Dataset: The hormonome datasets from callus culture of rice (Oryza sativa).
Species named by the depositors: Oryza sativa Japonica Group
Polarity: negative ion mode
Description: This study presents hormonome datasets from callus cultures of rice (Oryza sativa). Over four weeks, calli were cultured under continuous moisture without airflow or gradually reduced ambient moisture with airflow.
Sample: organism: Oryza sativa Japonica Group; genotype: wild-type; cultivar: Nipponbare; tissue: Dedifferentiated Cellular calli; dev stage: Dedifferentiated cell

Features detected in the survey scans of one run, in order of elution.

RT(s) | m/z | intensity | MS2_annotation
464 | 141.067 | 6.6e2 |
464 | 137.061 | 3.2e3 |
466 | 137.061 | 4.2e3 |
471 | 137.024 | 1.4e5 |
471 | 140.986 | 2.8e4 |
472 | 141.031 | 3.7e3 |
473 | 136.991 | 2.1e3 |
475 | 141.050 | 2.0e4 |
478 | 136.974 | 1.0e3 |
478 | 137.004 | 1.1e3 |
480 | 137.036 | 3.0e3 |
481 | 141.050 | 3.3e5 |
482 | 137.061 | 5.7e3 |
487 | 137.019 | 1.3e3 |
489 | 140.986 | 1.7e4 |
491 | 137.036 | 2.6e3 |
491 | 137.044 | 1.1e3 |
491 | 137.004 | 3.6e2 |
492 | 140.986 | 2.1e4 |
492 | 141.092 | 1.0e4 |
493 | 141.031 | 3.0e3 |
496 | 141.038 | 5.8e3 |
498 | 137.097 | 2.3e3 |
498 | 141.019 | 1.2e4 |
499 | 137.036 | 2.7e3 |
499 | 141.092 | 1.5e4 |
500 | 140.986 | 1.9e4 |
501 | 141.031 | 3.5e3 |
502 | 141.056 | 1.5e4 |
502 | 137.004 | 4.2e2 |
504 | 141.038 | 5.6e2 |
504 | 136.999 | 1.4e3 |
505 | 141.031 | 3.2e3 |
506 | 137.044 | 7.6e2 |
506 | 137.097 | 7.0e2 |
507 | 141.046 | 6.9e2 |
509 | 141.046 | 5.6e2 |
509 | 137.049 | 9.2e2 |
509 | 137.051 | 7.7e2 |
511 | 141.002 | 2.4e3 |
514 | 141.056 | 8.7e3 |
515 | 141.031 | 3.2e3 |
515 | 137.097 | 1.3e3 |
516 | 137.061 | 4.9e3 |
516 | 137.036 | 2.4e3 |
517 | 141.038 | 2.3e3 |
518 | 141.092 | 1.7e4 |
520 | 140.986 | 2.7e4 |
520 | 141.031 | 4.0e3 |
521 | 141.046 | 5.1e2 |
524 | 347.135 | 2.8e5 |
525 | 349.151 | 3.1e5 |
526 | 349.115 | 7.7e5 |
527 | 347.226 | 7.4e3 |
527 | 347.207 | 3.7e4 |
529 | 347.146 | 7.6e3 |
529 | 349.187 | 2.9e7 |
531 | 347.089 | 3.6e5 |
532 | 349.097 | 2.8e4 |
534 | 347.117 | 5.6e3 |
535 | 349.178 | 2.2e4 |
535 | 349.133 | 5.6e3 |
536 | 347.172 | 7.2e5 |
537 | 348.970 | 4.2e3 |
537 | 349.071 | 2.1e3 |
539 | 349.051 | 2.8e3 |
539 | 347.056 | 3.5e3 |
540 | 347.038 | 2.7e3 |
541 | 347.126 | 4.4e4 |
542 | 347.191 | 1.5e5 |
542 | 349.187 | 5.9e6 |
543 | 349.164 | 1.9e6 |
545 | 349.152 | 4.4e5 |
547 | 347.117 | 5.5e3 |
548 | 347.100 | 1.3e4 |
548 | 349.141 | 4.1e4 |
549 | 347.135 | 1.3e6 |
552 | 349.095 | 1.8e4 |
553 | 347.190 | 2.9e4 |
554 | 347.064 | 4.0e3 |
560 | 349.224 | 2.4e4 |
560 | 347.145 | 3.3e4 |
562 | 347.080 | 1.8e3 |
562 | 349.151 | 6.6e5 |
564 | 349.133 | 2.5e4 |
564 | 347.126 | 7.6e5 |
565 | 347.171 | 3.2e5 |
566 | 349.177 | 8.8e3 |
567 | 349.141 | 3.3e4 |
567 | 349.187 | 1.1e5 |
568 | 347.135 | 1.2e6 |
568 | 349.115 | 4.1e4 |
569 | 349.088 | 1.2e4 |
575 | 174.020 | 1.6e3 |
576 | 179.083 | 4.3e4 |
577 | 179.056 | 5.7e3 |
579 | 174.049 | 1.4e3 |
580 | 179.088 | 2.5e4 |
581 | 174.092 | 1.3e3 |
583 | 179.014 | 1.5e4 |
583 | 178.999 | 3.3e3 |
583 | 179.119 | 2.8e3 |
584 | 174.122 | 8.0e2 |
585 | 174.020 | 1.8e3 |
586 | 174.049 | 1.1e3 |
589 | 178.994 | 3.8e3 |
590 | 179.002 | 1.5e3 |
591 | 174.085 | 1.3e5 |
593 | 179.083 | 4.6e3 |
594 | 174.122 | 7.5e3 |
596 | 179.002 | 9.4e2 |
597 | 174.097 | 2.2e3 |
597 | 179.066 | 9.2e2 |
600 | 174.049 | 1.3e3 |
605 | 179.035 | 1.8e5 |
605 | 174.041 | 2.2e3 |
607 | 179.048 | 1.7e5 |
608 | 174.102 | 1.5e3 |
611 | 174.122 | 1.0e3 |
612 | 174.096 | 7.9e2 |
612 | 179.010 | 9.0e3 |
613 | 179.002 | 5.8e4 |
613 | 174.068 | 2.8e3 |
616 | 179.119 | 4.9e3 |
617 | 178.978 | 1.3e4 |
619 | 174.049 | 1.3e3 |
620 | 179.046 | 2.5e3 |
620 | 174.097 | 3.1e3 |
624 | 179.056 | 7.3e3 |
625 | 174.122 | 4.3e3 |
626 | 179.072 | 3.5e4 |
628 | 179.108 | 2.7e3 |
636 | 179.095 | 3.3e3 |
638 | 179.087 | 5.8e5 |
640 | 179.097 | 2.0e3 |
641 | 179.014 | 9.2e3 |
642 | 174.110 | 1.2e3 |
646 | 174.056 | 3.8e4 | C10H8NO2-
647 | 179.075 | 9.8e2 |
648 | 179.108 | 2.0e3 |
649 | 174.077 | 8.0e2 |
650 | 179.083 | 2.7e3 |
652 | 179.046 | 2.0e3 |
653 | 178.978 | 1.1e4 |
653 | 179.014 | 9.0e3 |
657 | 174.049 | 1.3e3 |
660 | 179.063 | 2.5e3 |
660 | 174.110 | 2.5e3 |
662 | 179.071 | 3.8e5 |
663 | 174.122 | 3.0e4 |
666 | 174.020 | 2.0e3 |
666 | 179.063 | 1.2e3 |
668 | 179.014 | 1.1e4 |
671 | 174.077 | 9.6e3 |
671 | 174.049 | 1.3e3 |
674 | 179.071 | 3.7e5 |
678 | 179.056 | 5.9e3 |
679 | 174.122 | 2.0e4 |
681 | 179.083 | 2.2e3 |
682 | 178.978 | 1.4e4 |
682 | 179.026 | 4.2e3 |
684 | 179.035 | 9.2e5 |
686 | 179.044 | 4.2e3 |
686 | 179.064 | 1.5e3 |
686 | 174.049 | 1.3e3 |
687 | 178.999 | 3.9e3 |
688 | 179.108 | 1.6e3 |
693 | 269.103 | 4.0e4 |
693 | 263.112 | 2.4e5 |
696 | 263.077 | 6.9e4 |
700 | 263.056 | 2.2e3 |
701 | 269.159 | 2.5e3 |
701 | 263.092 | 1.7e4 |
701 | 263.124 | 5.9e3 |
701 | 263.069 | 2.5e3 |
702 | 269.249 | 2.2e3 |
702 | 269.049 | 1.4e3 |
704 | 269.123 | 1.1e4 |
706 | 269.115 | 6.5e3 |
707 | 269.249 | 1.6e3 |
708 | 263.130 | 1.7e3 |
710 | 263.150 | 2.9e5 |
711 | 263.035 | 1.6e3 |
712 | 269.067 | 2.3e3 |
712 | 263.129 | 3.2e3 |
712 | 263.105 | 1.0e4 |
713 | 269.151 | 3.7e3 |
714 | 263.050 | 1.2e3 |
715 | 262.993 | 1.7e3 |
718 | 263.124 | 5.6e3 |
718 | 263.035 | 1.0e3 |
719 | 269.249 | 1.6e3 |
720 | 269.159 | 1.7e3 |
721 | 269.139 | 2.9e5 |
723 | 269.006 | 1.0e3 |
724 | 263.056 | 3.0e3 |
724 | 263.041 | 1.2e3 |
725 | 269.167 | 6.5e3 |
725 | 269.067 | 4.0e3 |
727 | 269.078 | 1.6e3 |
